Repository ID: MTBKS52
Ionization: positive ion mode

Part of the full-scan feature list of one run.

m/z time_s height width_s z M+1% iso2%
129.992 1047 5.5e1 9 - - -
683.623 1047 5.3e1 9 - - -
1217.790 1047 2.0e1 3 - - -
572.528 1048 9.0e1 7 - - -
573.503 1048 8.5e1 7 - - -
712.670 1048 6.7e1 3 - - -
707.695 1048 6.3e1 4 - - -
613.565 1049 9.3e1 7 - - -
505.446 1049 3.2e1 4 - - -
714.681 1049 9.3e1 6 - - -
494.482 1049 7.9e1 12 - - -
507.481 1050 4.8e1 3 - - -
532.503 1050 8.0e1 5 - - -
547.505 1050 7.7e1 6 - - -
655.595 1050 7.2e1 4 - - -
129.989 1050 5.3e1 4 - - -
519.482 1050 5.1e1 7 - - -
673.642 1051 9.5e1 7 - - -
643.586 1051 9.5e1 6 - - -
1110.780 1051 4.5e1 4 - - -
760.726 1051 4.0e1 5 - - -
657.600 1052 8.4e1 6 - - -
587.542 1052 8.0e1 9 - - -
712.660 1052 5.8e1 6 - - -
530.457 1052 4.5e1 5 - - -
771.860 1052 3.1e1 4 - - -
496.492 1053 9.4e1 8 - - -
639.638 1053 9.3e1 9 - - -
671.599 1053 5.7e1 4 - - -
537.525 1053 9.7e1 8 - - -
506.476 1053 7.5e1 6 - - -
698.627 1053 5.7e1 4 - - -
508.502 1054 9.4e1 5 - - -
561.505 1054 7.8e1 5 - - -
557.484 1054 5.7e1 4 - - -
474.410 1054 2.6e1 4 - - -
498.508 1054 9.5e1 9 - - -
714.706 1054 8.8e1 4 - - -
529.423 1055 3.8e1 5 - - -
475.405 1055 3.3e1 4 - - -
481.453 1055 2.4e1 4 - - -
694.693 1055 9.6e1 5 - - -
679.672 1055 8.4e1 5 - - -
549.527 1056 8.6e1 4 - - -
482.482 1056 5.9e1 3 - - -
625.518 1056 4.2e1 7 - - -
509.466 1056 4.2e1 4 - - -
735.764 1057 4.6e1 5 - - -
558.487 1057 6.1e1 4 - - -
673.706 1057 3.2e1 4 - - -
567.580 1058 8.9e1 6 - - -
717.688 1058 4.7e1 4 - - -
1081.831 1059 7.7e1 3 - - -
689.679 1059 5.6e1 6 - - -
628.588 1059 1.0e2 5 - - -
877.862 1059 8.3e1 5 - - -
294.948 1059 4.5e1 4 - - -
569.451 1059 2.7e1 4 - - -
809.881 1060 9.6e1 5 - - -
522.507 1060 1.0e2 7 - - -
572.531 1060 7.3e1 4 - - -
600.520 1060 5.9e1 5 - - -
715.664 1060 3.4e1 6 - - -
940.841 1061 8.0e1 7 - - -
1217.793 1061 6.0e1 2 - - -
1076.818 1061 5.8e1 4 - - -
673.634 1061 5.7e1 3 - - -
146.982 1061 3.5e1 5 - - -
713.659 1062 4.7e1 8 - - -
701.630 1062 4.1e1 4 - - -
591.568 1063 9.8e1 4 - - -
637.625 1064 9.6e1 5 - - -
975.829 1064 7.8e1 4 - - -
720.705 1064 6.4e1 5 - - -
541.552 1064 5.9e1 3 - - -
659.619 1064 7.7e1 3 - - -
144.989 1064 6.2e1 5 - - -
1008.782 1064 3.6e1 3 - - -
712.666 1065 6.5e1 4 - - -
645.614 1065 9.9e1 7 - - -
561.524 1065 8.9e1 6 - - -
945.831 1065 7.2e1 4 - - -
525.528 1065 6.0e1 3 - - -
570.580 1066 8.6e1 4 - - -
539.540 1066 7.6e1 7 - - -
520.474 1066 7.6e1 5 - - -
526.536 1067 1.0e2 4 - - -
629.577 1067 1.0e2 4 - - -
512.511 1067 7.9e1 4 - - -
685.661 1067 5.5e1 6 - - -
725.666 1068 4.1e1 5 - - -
194.980 1069 9.2e1 3 - - -
103.511 1069 8.5e1 3 - - -
140.959 1070 6.3e1 4 - - -
110.522 1071 8.1e1 3 - - -
156.971 1073 7.5e1 5 - - -
651.661 1074 1.4e1 4 - - -
112.959 1074 2.9e1 6 - - -
139.972 1075 1.0e2 4 - - -
114.970 1075 4.8e1 5 - - -
